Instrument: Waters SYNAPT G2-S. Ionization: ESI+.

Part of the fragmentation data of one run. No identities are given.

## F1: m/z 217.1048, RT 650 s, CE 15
#Product m/z	abundance
107.0740	6289
121.0730	4194
122.0827	4492
143.0588	4355
146.0872	4839
148.0880	2258
150.0654	3225
158.0956	4678
160.1089	3064
163.0496	3872
201.1126	2419
217.1069	10000

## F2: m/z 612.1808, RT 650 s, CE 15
#Product m/z	abundance
149.0460	1565
221.0840	5762
222.0868	2563
266.9980	2837
267.9976	1548
268.9951	2136
281.0531	2451
282.0556	1890
283.0449	2094
355.0697	5244
356.0724	8647
357.0667	10000
401.9883	2189
402.9797	2664

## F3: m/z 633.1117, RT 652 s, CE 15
#Product m/z	abundance
106.0481	1455
108.0864	1265
134.0162	906
318.6879	928
378.4106	1096
410.2566	1244
462.9475	991
474.7085	948
492.6802	928
494.8469	864
542.6169	864
580.4496	1665
594.0983	991
633.1090	10000

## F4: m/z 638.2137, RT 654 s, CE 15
#Product m/z	abundance
243.7220	4242
246.1197	4242
266.8438	5151
283.2558	10000
300.7924	9693
311.2958	9091
320.9099	4242
339.8996	5758
365.9379	7876
385.9416	7876
434.2211	6059

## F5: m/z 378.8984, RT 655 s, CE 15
#Product m/z	abundance
106.9519	10000
253.9849	7144

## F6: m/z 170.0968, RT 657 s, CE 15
#Product m/z	abundance
118.0643	2793
125.1064	3650
128.0622	10000
142.0793	2380
144.0796	2832
151.0583	6665
152.0612	2222
153.0671	2059
153.0726	5400
167.8426	2698
170.0957	5796

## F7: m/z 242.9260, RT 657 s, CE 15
#Product m/z	abundance
120.0601	7583
145.0781	3547
158.0963	4194
160.1142	4194
161.0725	10000
168.0807	5161
168.0931	5161
170.0943	5806
174.9200	3708
188.0858	3872
199.1395	5806
211.0575	6611
213.0711	5161
226.1103	4678

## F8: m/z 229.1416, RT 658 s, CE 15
#Product m/z	abundance
106.0650	7119
117.0539	2727
121.0892	5908
132.0721	10000
133.0703	7573
134.0718	6060
138.0422	2708
156.0694	2834
159.0873	5303
163.1177	4231
172.1091	3940
175.0484	2878
188.1202	4546
204.1308	4243

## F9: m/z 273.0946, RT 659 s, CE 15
#Product m/z	abundance
109.0758	8001
113.0625	5779
114.9917	3778
115.0554	9332
133.0769	3778
158.0736	4221
167.0823	5334
173.1286	4221
174.1278	4399
177.1506	8441
184.0923	6660
189.1642	4443
215.1215	4443
217.1436	10000

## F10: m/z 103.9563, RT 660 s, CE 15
#Product m/z	abundance
101.0645	7915
101.1340	10000
101.5472	7915

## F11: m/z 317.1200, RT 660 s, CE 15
#Product m/z	abundance
130.0636	1534
178.2093	1478
184.8848	909
188.0914	1534
199.2179	1365
202.1539	1421
220.1099	2957
226.2221	1763
228.1261	853
245.1094	1024
252.9502	1592
260.2390	1417
281.2656	1819
317.1225	10000

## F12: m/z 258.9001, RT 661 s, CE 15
#Product m/z	abundance
105.0477	4167
109.0778	4165
146.0956	5000
148.0894	6460
163.0950	3958
174.0673	10000
175.1011	6250
176.1460	3958
188.0788	5835
199.0973	3750
204.0927	7290
214.1214	6250
217.1115	3750
241.1322	3958

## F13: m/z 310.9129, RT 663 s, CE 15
#Product m/z	abundance
154.0612	6786
156.0777	5330
159.0916	8218
164.1101	5357
170.0453	5714
176.8755	7143
182.9419	5000
190.0150	6429
241.1193	6786
245.1007	8218
256.1289	7857
293.1891	8571
294.1745	10000

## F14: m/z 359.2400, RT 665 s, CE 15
#Product m/z	abundance
100.8726	843
113.0504	869
115.9154	843
141.0266	1107
146.1578	1738
178.1790	1080
207.8950	1080
232.1680	843
266.7379	843
302.9440	1159
334.7092	1159
338.0883	922
357.1281	1844
359.2393	10000

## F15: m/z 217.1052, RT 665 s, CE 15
#Product m/z	abundance
107.0614	7646
117.0562	2206
123.0954	2059
124.0952	2749
134.0987	2793
149.1108	2942
161.0930	2206
174.1141	2942
176.0829	2206
217.1019	10000

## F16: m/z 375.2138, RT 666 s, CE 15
#Product m/z	abundance
106.9497	4419
149.1925	10000
165.9924	3489
174.0148	3953
176.1264	4187
212.0965	7441
243.2434	3489
249.1556	7905
279.1292	3953
285.1342	9067
315.1126	3953
323.0962	4187
330.2142	7676
375.2188	6045

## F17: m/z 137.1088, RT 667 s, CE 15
#Product m/z	abundance
101.1218	9524
121.0890	10000
137.1090	9424

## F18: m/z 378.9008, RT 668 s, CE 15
#Product m/z	abundance
174.0730	2937
212.2283	2761
244.9124	2952
256.1616	5083
256.9124	4426
273.2054	5083
300.1790	3936
332.2266	3279
335.8649	3279
337.1885	3279
349.7202	10000
355.1061	3770
364.0520	4263
365.1507	2788

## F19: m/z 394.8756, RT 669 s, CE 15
#Product m/z	abundance
122.0959	3889
122.9269	10000
126.9782	8613
134.0956	5557
200.8621	8613
232.9332	4167
316.8491	10000

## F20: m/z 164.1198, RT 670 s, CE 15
#Product m/z	abundance
107.0490	8359
108.0803	10000
122.0825	7417
126.1019	9033
140.1067	8389
150.0661	7095

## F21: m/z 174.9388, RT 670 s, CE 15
#Product m/z	abundance
114.8566	3715
120.0809	5402
121.0770	3546
132.0803	2870
134.0703	3377
135.0148	3377
136.0226	8781
137.0977	5067
143.0563	5740
144.0779	10000
144.0845	2880
145.0914	3515
160.0990	5402
164.0430	4729

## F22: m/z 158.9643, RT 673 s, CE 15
#Product m/z	abundance
115.0549	3786
117.0577	7572
121.0778	10000
124.8755	3955
144.0471	5121
146.0960	6460
157.0873	3564

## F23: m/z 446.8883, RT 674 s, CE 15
#Product m/z	abundance
106.9513	5486
174.9394	9355
243.9489	5808
255.0632	6453
287.1329	4518
369.3029	7746
373.2225	4841
383.0186	6130
409.4485	10000

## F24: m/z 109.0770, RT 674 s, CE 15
#Product m/z	abundance
109.0770	10000

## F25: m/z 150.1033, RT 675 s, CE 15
#Product m/z	abundance
110.0833	8789
121.0745	7881
122.0966	8486
132.0620	4546
132.0688	10000
135.0927	6362
137.0963	7271

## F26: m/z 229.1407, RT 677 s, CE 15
#Product m/z	abundance
101.9597	4827
130.0658	2759
132.0772	6206
134.0718	2413
142.0913	3965
147.0923	10000
159.0992	6553
172.0876	7070
172.1163	3447
173.0860	3447
185.0864	3276
189.1119	2585
199.0942	4138
201.0426	2759

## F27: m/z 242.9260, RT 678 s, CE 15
#Product m/z	abundance
121.0870	8710
124.0901	8710
134.0750	9168
144.0790	9168
145.0728	6873
148.0853	6416
156.0829	7602
171.1043	10000
185.1071	9168
186.0646	6873
224.1186	8710

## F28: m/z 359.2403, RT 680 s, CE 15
#Product m/z	abundance
116.0444	526
141.9533	421
178.0342	590
186.9141	569
197.0993	505
228.8098	463
263.1817	590
263.3161	463
297.2397	569
306.8830	421
318.9768	442
337.3090	695
341.3594	526
359.2393	10000

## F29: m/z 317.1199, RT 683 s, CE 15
#Product m/z	abundance
137.0030	7451
181.0113	5176
197.1194	9521
219.1140	3105
234.1268	6006
238.1106	4141
256.2091	4556
274.2126	5381
275.0649	3105
317.1201	10000

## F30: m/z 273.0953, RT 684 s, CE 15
#Product m/z	abundance
105.9681	5254
120.0463	7290
124.0865	5591
146.0616	5591
149.1061	5591
155.8073	5762
196.1133	7964
227.1787	6104
227.2536	6104
229.2587	6270
239.1023	10000
240.1951	6611
248.1212	5254
248.9827	7119

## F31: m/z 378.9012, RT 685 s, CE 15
#Product m/z	abundance
188.2234	4644
219.0392	3394
229.2455	2678
234.1068	10000
291.9351	3928
330.0397	3215
347.3171	3928

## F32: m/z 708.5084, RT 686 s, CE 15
#Product m/z	abundance
132.9871	3850
210.2399	3850
251.0519	3152
288.9192	4434
302.8845	2683
383.1346	3618
439.1990	6045
495.2669	10000
540.5580	3152
551.3149	4084
639.2554	2800
663.4407	4434
663.4620	5952
686.5177	3152

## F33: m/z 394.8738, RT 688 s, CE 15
#Product m/z	abundance
107.0339	6001
115.0914	7866
117.0733	5332
132.9373	5068
139.1160	4934
207.9044	5068
227.0448	5068
248.0111	5200
252.1376	10000
257.9033	5469
336.1983	8267
345.0481	6265
357.1471	6265
373.2107	5601

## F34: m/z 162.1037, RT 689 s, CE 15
#Product m/z	abundance
107.0625	8320
115.0559	3525
121.0394	2952
121.0867	2961
122.0996	4089
123.0920	2681
125.0723	4231
132.0687	4231
135.0922	2211
136.0227	2397
144.9677	2681
147.0773	2257
148.0913	4231
162.1059	10000

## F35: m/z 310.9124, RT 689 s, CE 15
#Product m/z	abundance
119.0033	3125
130.0814	5210
131.0863	6460
221.0918	3125
252.1271	10000
272.1379	3958
272.1518	4167

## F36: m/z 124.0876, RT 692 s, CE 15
#Product m/z	abundance
102.8764	2096
103.9914	3074
108.9182	6006
114.9820	6567
115.9203	2935
124.0889	10000

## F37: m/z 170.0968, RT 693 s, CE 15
#Product m/z	abundance
105.0430	7612
107.0614	6055
132.0838	3459
141.0657	3633
143.0736	5537
144.0797	9341
151.0516	2769
153.0723	3979
155.0598	4844
167.0724	7441
168.0703	4153
168.0872	5361
170.0939	8735
170.0989	10000

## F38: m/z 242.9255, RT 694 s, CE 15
#Product m/z	abundance
120.0795	5962
143.0583	10000
144.0845	3655
147.0781	5576
155.0648	3845
160.2028	3586
172.0891	5000
173.1071	3076
181.0861	4038
202.1404	4424
203.1422	7500
204.1332	3269
218.1272	4424
228.1722	7500

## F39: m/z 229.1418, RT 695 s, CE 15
#Product m/z	abundance
132.0679	8203
142.0876	6411
149.1058	7178
160.0821	3845
161.0961	10000
163.0983	5122
171.1050	4102
173.0837	4358
174.0738	6152
174.1266	5386
175.1042	6152
190.9751	4871
198.1025	7437
212.0628	3845

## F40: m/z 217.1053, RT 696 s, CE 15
#Product m/z	abundance
115.0559	2439
132.1031	2258
133.0755	2151
143.0760	2366
143.0846	2366
161.1038	2043
173.0815	3547
176.1206	1936
179.1191	5698
188.0843	2795
203.0840	2258
205.0903	2473
206.0779	2581
217.1055	10000

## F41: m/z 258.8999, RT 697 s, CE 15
#Product m/z	abundance
105.9876	4358
106.0584	4871
109.0761	7178
114.0450	4871
118.0676	4358
125.0910	6924
128.0634	4871
135.1004	4871
138.1065	6655
148.0576	9229
150.1203	10000
173.1458	5640
175.1113	6924
214.0949	7690

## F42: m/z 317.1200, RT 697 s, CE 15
#Product m/z	abundance
123.0895	876
148.1135	2133
180.8937	659
197.1090	659
215.0650	1163
249.1378	1125
276.1410	2017
317.1190	10000

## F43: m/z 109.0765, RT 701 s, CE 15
#Product m/z	abundance
109.0784	10000

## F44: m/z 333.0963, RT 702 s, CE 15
#Product m/z	abundance
119.0853	4888
149.0940	5112
240.2742	10000
263.1628	6665
304.1335	5557

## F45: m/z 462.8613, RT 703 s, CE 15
#Product m/z	abundance
114.8941	2029
122.9252	10000
145.9284	2029
158.0128	2174
331.0448	2610

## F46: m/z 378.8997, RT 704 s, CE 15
#Product m/z	abundance
122.8649	6934
137.1149	7744
149.8746	6772
199.9315	6128
247.2724	6450
258.7479	7095
266.1174	6450
280.8478	6450
292.7885	6934
298.0580	6450
299.9071	10000
324.7573	6611
355.1567	8550
366.6780	6934

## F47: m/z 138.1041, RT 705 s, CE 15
#Product m/z	abundance
122.0621	4761
123.0581	4919
138.1032	10000

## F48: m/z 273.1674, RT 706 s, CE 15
#Product m/z	abundance
105.0728	1556
109.0776	3425
130.0436	1575
151.0888	1389
180.0813	1482
202.0577	1575
211.8862	1666
217.1454	1852
218.1524	1389
257.1105	1654
259.3072	1482
273.1663	10000

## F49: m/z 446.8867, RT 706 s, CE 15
#Product m/z	abundance
136.0619	3538
184.9807	10000
187.1445	4893
218.8637	3550
297.9971	5107
380.2097	3191
382.2155	3403
391.9954	6172

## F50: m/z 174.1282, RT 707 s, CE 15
#Product m/z	abundance
120.9494	5498
123.1226	5835
131.0698	5000
132.0669	6333
136.0903	6831
137.1105	5332
141.0655	4666
141.0735	4834
148.1932	8501
153.8872	5166
156.8184	7666
165.8377	7500
166.8118	8501
174.1287	10000

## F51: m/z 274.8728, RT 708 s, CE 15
#Product m/z	abundance
117.0571	3943
119.9525	3098
126.0947	4365
147.0354	2676
162.1172	3943
180.0811	5493
201.0483	4888
201.1311	2817
216.8125	7041
216.9795	10000
218.1167	2957
225.2470	4788
227.8349	9717
273.0871	2676

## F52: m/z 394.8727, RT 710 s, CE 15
#Product m/z	abundance
133.0321	4167
175.0376	5835
218.0288	4443
229.2133	7222
238.0960	10000
332.1553	8335
358.1643	8335
362.1907	10000
376.1823	4167

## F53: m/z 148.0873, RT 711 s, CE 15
#Product m/z	abundance
109.0797	3660
110.0877	3660
132.0547	4146
133.0880	8291
137.0984	4146
148.0894	10000

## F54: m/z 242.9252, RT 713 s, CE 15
#Product m/z	abundance
107.0592	4102
109.0756	4614
119.0684	5386
124.0865	4358
133.1079	10000
136.0921	3845
156.0808	6411
162.1035	4045
163.1372	5127
172.1107	4102
186.1029	7949
187.0891	4102
189.1259	5640
208.9805	5386

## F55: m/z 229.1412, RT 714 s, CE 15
#Product m/z	abundance
109.0766	3745
117.0595	3064
130.0663	5620
131.0634	3745
147.0910	3574
147.1053	5620
149.0719	3406
151.0886	3904
158.0915	5107
200.0863	6299
200.1161	5278
212.0709	5957
229.1385	5903
229.1427	10000

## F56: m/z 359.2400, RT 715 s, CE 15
#Product m/z	abundance
123.9877	1107
136.0255	1230
149.1361	1041
196.0885	1367
210.1560	1627
210.2114	1530
210.9317	1562
218.7622	1334
289.8581	2018
331.8049	2539
332.2031	2896
341.1214	1074
343.9333	1530
359.2424	10000

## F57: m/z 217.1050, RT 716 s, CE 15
#Product m/z	abundance
118.0643	8901
128.0609	4238
136.1015	10000
143.0714	4468
147.0910	8296
150.1304	6172
159.0900	4680
163.0302	4680
173.1127	7021
200.1226	6807
202.0596	5747
202.9180	5317
203.1647	5747
209.1830	5957

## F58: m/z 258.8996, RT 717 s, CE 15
#Product m/z	abundance
105.0695	7798
109.0796	3220
121.0838	4407
123.0932	4915
131.0752	10000
150.0898	4915
150.1029	3728
168.0760	3389
168.0878	3220
175.1277	3560
183.8720	3560
215.0994	5425
217.1438	6099
222.1236	3728

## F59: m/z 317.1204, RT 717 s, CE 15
#Product m/z	abundance
134.8823	7863
279.1183	4004
282.0831	4525
285.0832	10000

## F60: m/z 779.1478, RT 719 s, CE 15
#Product m/z	abundance
122.9243	2681
152.9744	1740
280.9499	2246
356.0717	1740
368.1331	1594
464.8555	1594
493.0706	1449
506.8824	1957
564.6886	1377
599.2935	1305
662.6526	3406
713.5032	2463
732.7624	1305
779.1464	10000

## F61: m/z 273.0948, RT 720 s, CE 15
#Product m/z	abundance
168.8193	5322
174.9769	5000
188.1167	7259
197.1051	10000
199.9928	5287
199.9987	5187
216.1595	4830
216.2218	5162
217.1501	4194
241.1717	4356
262.8900	4356
265.0961	4678
267.1869	9031
269.9964	6935

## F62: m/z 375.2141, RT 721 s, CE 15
#Product m/z	abundance
115.0779	4043
174.0126	5913
182.7962	5747
227.2474	10000
236.9531	8726
252.2064	8726
293.2063	4255
294.1959	3831
314.0816	4680
318.1603	4468
339.1615	4043
349.4084	4893
350.0655	4043
361.2631	6382

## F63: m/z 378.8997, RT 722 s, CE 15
#Product m/z	abundance
112.0770	4187
174.9392	4883
179.8294	6279
194.0111	3953
202.1291	6279
257.2597	10000
263.2645	4419
279.1730	4419
280.3173	3921
332.7291	7905

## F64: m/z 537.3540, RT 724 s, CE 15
#Product m/z	abundance
261.1958	4519
290.8151	4231
311.9013	4231
312.3044	4519
313.0157	4905
324.7243	3943
326.2745	4326
349.9780	4807
355.1640	4807
382.1530	10000
382.9242	4231
392.1956	4326
529.4167	4326
537.3608	4614

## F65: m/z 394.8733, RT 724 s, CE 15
#Product m/z	abundance
109.1013	4419
149.8396	6978
179.1917	3953
197.1624	7905
226.9072	4651
245.0582	3721
250.2386	4651
257.9517	4651
269.3258	10000
306.1967	3489
312.0783	9302
312.3648	4419
357.1474	6279
385.1393	9067

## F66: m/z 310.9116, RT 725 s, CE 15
#Product m/z	abundance
145.0427	7998
147.1177	5000
184.9799	8999
196.0989	10000
251.0909	5332
253.0544	8667
267.1558	6333
268.2640	6333
280.0918	6333
289.0267	5332

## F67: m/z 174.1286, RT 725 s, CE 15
#Product m/z	abundance
109.0402	3999
122.0818	6250
130.0671	4500
135.0922	3918
139.0311	7500
142.0814	7251
144.0816	10000
146.0697	7002
146.0923	4712
146.0988	7417
147.0927	4751
160.0866	7002
161.0948	5752
174.1308	9248

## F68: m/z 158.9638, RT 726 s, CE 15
#Product m/z	abundance
119.0753	3408
120.0805	10000
121.0394	9316
133.0677	4773
143.0740	5908
146.0711	3181
147.0779	7500

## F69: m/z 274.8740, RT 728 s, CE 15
#Product m/z	abundance
105.0729	3059
128.0585	3740
139.0867	4717
159.0927	5693
164.8221	4229
171.0386	6831
174.1268	2764
183.0374	5693
193.0198	3577
201.0456	10000
201.0505	8540
219.1534	4065
220.1655	3252
257.9404	3091

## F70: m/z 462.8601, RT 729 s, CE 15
#Product m/z	abundance
106.9535	5000
122.9245	5498
124.0433	4250
124.9195	5674
166.9699	8501
170.9425	4250
174.9421	8989
248.0654	4751
275.0590	3999
373.1870	10000

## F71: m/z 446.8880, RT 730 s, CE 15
#Product m/z	abundance
158.9633	8486
174.0104	7881
174.9364	5059
242.9295	6362
281.7091	6060
297.2414	6968
380.9002	8789
404.1976	10000

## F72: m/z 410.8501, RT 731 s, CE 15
#Product m/z	abundance
122.9233	3447
191.0331	3091
199.1220	4304
301.3674	10000
322.2288	2413
324.1185	3794
345.2268	3276

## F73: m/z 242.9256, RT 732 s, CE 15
#Product m/z	abundance
119.0875	3562
121.0779	2876
124.0895	2054
134.0617	2192
144.0822	3123
157.0621	3972
162.0871	2603
171.0923	3425
174.1163	4385
184.0854	3152
189.1048	3972
199.0172	2329
224.1588	4385
227.1077	10000

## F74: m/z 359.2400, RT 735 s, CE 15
#Product m/z	abundance
101.0065	1462
110.8563	2517
117.0222	1293
159.8820	1700
169.0436	3096
178.1364	1327
192.1010	1395
204.8114	1462
258.0446	1462
270.0150	1293
278.1388	1293
304.7467	1973
316.3047	1497
359.2399	10000

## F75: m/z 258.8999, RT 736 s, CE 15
#Product m/z	abundance
117.0452	5869
132.0560	4565
147.1043	4304
151.1737	10000
154.9715	6089
161.0943	3262
167.1267	3044
175.1214	5000
185.1048	4783
199.1251	3262
226.0767	3479
249.0950	8262

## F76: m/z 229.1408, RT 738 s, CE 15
#Product m/z	abundance
120.0554	10000
122.0803	8682
131.0610	10000
132.9669	5625
135.0755	4688
160.0881	5000
163.0950	5938
173.1056	8745
174.1240	4688
185.1198	5625
187.0942	6250
201.0971	5938
202.0945	8750
216.1466	10000

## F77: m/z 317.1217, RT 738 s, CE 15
#Product m/z	abundance
112.0890	1128
225.1863	1203
234.1167	1954
278.1362	1504
291.2055	1654
303.1269	1954
310.1374	1053
317.1197	10000

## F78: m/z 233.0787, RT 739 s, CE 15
#Product m/z	abundance
106.0396	3629
106.0669	9329
109.0755	4131
119.0268	3629
120.0801	8817
124.0904	5628
144.0814	9076
159.1210	8038
174.1261	3889
187.1245	4665
192.1136	10000
205.1834	5444
206.0931	4924
215.1176	4408

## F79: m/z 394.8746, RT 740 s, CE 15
#Product m/z	abundance
121.8680	6851
144.1064	6851
185.0603	6479
200.9464	6294
231.9282	6479
322.2563	7407
323.6980	7778
348.3816	8149
363.3638	9443
368.0670	9072
372.8022	8706
374.8041	10000
381.1167	7222
384.0841	6479

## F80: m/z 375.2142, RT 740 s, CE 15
#Product m/z	abundance
137.1350	5635
191.8129	5820
208.1446	4910
213.1112	4910
231.0179	4546
240.9033	4363
247.1066	4546
251.1010	4727
255.2202	10000
257.1457	4727
282.1316	3999
282.1836	5635
353.3878	4727
362.1758	7637

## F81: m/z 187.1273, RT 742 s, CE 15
#Product m/z	abundance
104.0476	2622
124.0920	4099
131.0601	4263
132.0813	5576
145.0901	2295
147.0921	10000
148.0882	2622
160.0889	3279
161.0925	1963
161.0990	2275
172.0776	2620

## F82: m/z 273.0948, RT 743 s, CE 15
#Product m/z	abundance
120.0819	6829
125.0808	6343
146.1554	9023
156.9333	6583
169.0095	6097
171.1197	7806
181.9015	7074
181.9547	8291
183.9786	5611
204.1590	5579
204.7903	10000
235.8119	6343
245.0076	9754
252.9023	6583

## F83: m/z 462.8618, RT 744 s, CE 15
#Product m/z	abundance
122.9241	7676
160.0590	4419
174.9363	3721
202.8619	6958
211.9770	3489
259.9154	3489
288.2592	5581
302.8315	4187
315.8496	5815
391.9289	10000
411.2205	5581
420.4495	6514
425.8353	6743
443.8611	4187

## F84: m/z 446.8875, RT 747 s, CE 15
#Product m/z	abundance
106.9496	6445
108.9490	3110
167.0349	4221
170.0522	8887
180.9037	4221
223.1460	4221
225.0468	10000
227.1551	4443
272.1951	4888
277.1752	7554
356.1852	3555
403.2677	6221

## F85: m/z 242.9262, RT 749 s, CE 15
#Product m/z	abundance
132.0455	10000
142.0550	5366
146.0963	5366
147.0779	6309
150.1042	5610
157.0703	5601
160.1143	4849
161.1132	5610
169.0771	4878
176.0870	5366
176.1173	6099
186.1264	7075
215.1034	5122
229.1110	7319

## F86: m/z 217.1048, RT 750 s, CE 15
#Product m/z	abundance
119.0614	5596
122.0948	6831
133.0788	10000
134.0756	7041
143.0736	6587
146.0974	8535
149.0837	4878
157.0620	4390
160.0783	6343
162.0950	8047
178.1321	5122
199.0943	3660
200.0948	4634
204.1425	6343

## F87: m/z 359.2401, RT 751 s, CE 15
#Product m/z	abundance
117.0716	1709
120.0907	1046
183.2316	1326
203.0774	1011
242.7326	977
246.0037	1465
256.7603	1290
259.7246	1465
276.8663	2162
278.9725	1046
309.0255	1046
315.8311	1116
329.7533	1116
359.2403	10000

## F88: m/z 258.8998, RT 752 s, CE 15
#Product m/z	abundance
115.0933	9355
131.0695	8711
132.1040	8066
135.0925	6772
143.0741	9302
145.0905	8066
148.0867	8711
158.0064	10000
182.2311	8389
187.0786	5806
217.0858	10000
220.0829	5806
232.1512	8066
242.9616	8389

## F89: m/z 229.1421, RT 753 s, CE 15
#Product m/z	abundance
107.0875	3052
123.0931	2712
131.0735	4746
132.0811	3899
136.0923	4067
148.0854	2712
149.0805	4746
162.0398	3220
172.1118	7456
174.1265	2712
187.0957	3220
189.1151	6948
209.8265	7627
229.1412	10000

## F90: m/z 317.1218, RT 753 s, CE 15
#Product m/z	abundance
148.1117	1547
184.0901	1649
194.9979	1959
230.1160	1649
242.2922	10000
246.2244	3093
251.1290	2991
252.1592	2886
259.0938	2166
261.1354	1959
271.1179	2681
273.8842	2578
299.0741	3298
317.1214	4124

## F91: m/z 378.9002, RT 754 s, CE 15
#Product m/z	abundance
106.9504	4856
175.1098	5713
195.0055	5430
228.9813	5713
279.1597	6001
309.3316	10000
340.0807	9141
